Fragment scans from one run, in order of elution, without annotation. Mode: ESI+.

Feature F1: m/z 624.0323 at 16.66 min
393.970 (27)
413.975 (20)
455.986 (25)
475.992 (25)
477.988 (43)
540.005 (104)
558.016 (34)
622.029 (999)

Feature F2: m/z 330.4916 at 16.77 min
128.874 (94)
156.880 (92)
172.861 (839)
180.886 (155)
188.871 (125)
190.873 (745)
191.873 (115)
200.866 (200)
201.871 (188)
202.870 (307)
203.878 (114)
208.882 (999)
209.887 (109)
218.866 (150)
219.874 (200)
220.885 (98)
226.893 (321)
235.874 (103)
236.882 (112)
246.862 (347)
253.881 (137)
254.883 (207)
262.003 (94)
264.876 (149)
265.859 (97)
267.069 (95)
282.881 (291)
283.881 (93)

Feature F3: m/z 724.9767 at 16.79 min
321.794 (54)
358.880 (51)
396.332 (53)
464.653 (51)
483.785 (51)
539.670 (55)
560.995 (68)
581.315 (51)
584.400 (51)
585.646 (56)
602.017 (53)
602.148 (54)
603.023 (61)
622.021 (73)
623.048 (51)
663.936 (67)
681.949 (124)
683.953 (178)
684.959 (60)
687.132 (62)
698.990 (54)
701.704 (63)
701.961 (999)
702.957 (120)
703.953 (383)
704.954 (67)
711.963 (159)
713.950 (140)

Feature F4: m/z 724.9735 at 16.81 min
152.058 (129)
179.962 (84)
214.906 (70)
230.880 (74)
264.128 (95)
305.990 (88)
361.007 (84)
405.245 (70)
503.998 (98)
520.985 (72)
533.164 (72)
565.900 (71)
570.838 (71)
582.004 (129)
637.329 (71)
637.942 (90)
639.941 (83)
675.551 (76)
681.955 (221)
683.948 (237)
684.020 (70)
685.926 (119)
701.958 (999)
702.955 (107)
703.951 (310)
711.956 (253)
713.950 (173)
724.968 (105)

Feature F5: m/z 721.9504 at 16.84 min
112.051 (156)
152.057 (244)
167.081 (134)
226.135 (134)
263.711 (193)
277.827 (130)
315.030 (143)
318.790 (327)
518.076 (156)
520.015 (147)
531.752 (169)
563.076 (204)
567.722 (147)
573.576 (134)
602.048 (160)
618.669 (134)
620.312 (140)
637.934 (173)
654.601 (138)
662.815 (138)
681.962 (140)
682.959 (147)
695.945 (173)
699.452 (134)
701.957 (999)
702.952 (318)
703.938 (165)
711.954 (307)

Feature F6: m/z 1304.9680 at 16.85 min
287.886 (33)
317.296 (37)
347.850 (28)
439.288 (26)
538.714 (31)
552.971 (27)
590.055 (26)
602.017 (34)
603.022 (26)
622.030 (52)
663.915 (40)
669.078 (27)
681.963 (44)
683.951 (144)
684.943 (46)
685.939 (76)
686.957 (28)
701.957 (999)
702.956 (190)
703.958 (450)
704.956 (40)
705.961 (31)
711.958 (202)
713.948 (38)
714.973 (26)
924.486 (52)
959.946 (26)
1304.971 (120)

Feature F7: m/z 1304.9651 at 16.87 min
410.850 (26)
586.642 (27)
607.257 (37)
622.017 (50)
623.033 (37)
661.930 (28)
681.936 (40)
683.952 (135)
685.953 (60)
686.946 (41)
701.959 (999)
702.073 (41)
702.131 (29)
702.468 (34)
702.953 (166)
703.958 (367)
704.965 (72)
711.954 (192)
712.073 (26)
712.939 (61)
713.958 (88)
716.658 (37)
724.979 (56)
886.991 (28)
995.127 (26)
1115.793 (28)
1191.789 (33)
1304.976 (116)

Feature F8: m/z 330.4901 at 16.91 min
156.866 (286)
162.880 (193)
172.862 (591)
172.887 (230)
180.883 (357)
181.887 (166)
183.039 (139)
190.871 (843)
191.873 (342)
192.872 (168)
192.911 (149)
200.867 (984)
201.867 (170)
202.873 (483)
204.886 (236)
208.881 (999)
218.869 (309)
219.873 (166)
220.883 (209)
226.894 (469)
236.881 (191)
246.860 (282)
250.849 (197)
254.894 (193)
264.875 (489)
265.868 (141)
282.887 (224)
287.104 (153)

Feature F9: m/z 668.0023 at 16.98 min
140.070 (73)
208.889 (66)
224.080 (66)
265.869 (64)
277.897 (74)
282.883 (76)
283.047 (64)
330.947 (67)
349.423 (76)
376.229 (68)
405.794 (76)
452.704 (83)
466.669 (68)
484.704 (69)
515.446 (67)
528.676 (65)
540.014 (73)
541.000 (104)
546.679 (64)
552.737 (72)
557.242 (77)
572.387 (66)
602.015 (94)
602.130 (75)
603.042 (135)
622.029 (999)
623.027 (206)
624.023 (126)

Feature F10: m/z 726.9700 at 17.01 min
127.998 (108)
132.030 (130)
202.900 (111)
471.910 (106)
540.030 (125)
540.968 (135)
559.934 (106)
582.082 (108)
583.694 (113)
602.026 (110)
622.025 (118)
622.068 (115)
637.928 (151)
663.957 (150)
681.961 (223)
682.965 (111)
683.939 (410)
684.937 (271)
685.945 (136)
701.610 (138)
701.957 (999)
702.955 (299)
703.952 (583)
704.957 (190)
711.941 (409)
712.982 (155)
713.950 (238)
726.969 (116)

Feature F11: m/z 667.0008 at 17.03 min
75.074 (107)
78.071 (65)
97.029 (58)
177.945 (54)
258.852 (60)
309.811 (97)
407.732 (63)
433.970 (60)
451.753 (65)
455.988 (56)
460.740 (55)
475.022 (63)
489.453 (66)
490.293 (57)
504.742 (57)
505.149 (62)
540.001 (149)
553.059 (64)
558.004 (57)
582.733 (63)
602.031 (109)
602.094 (57)
611.574 (59)
622.028 (999)
622.233 (55)
623.027 (140)
624.079 (55)
624.183 (66)

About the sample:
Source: Homo sapiens
Instrument: maXis
Sample: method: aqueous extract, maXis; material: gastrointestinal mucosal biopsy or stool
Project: Human dataset
Keywords: Human, Gastrointestinal tract
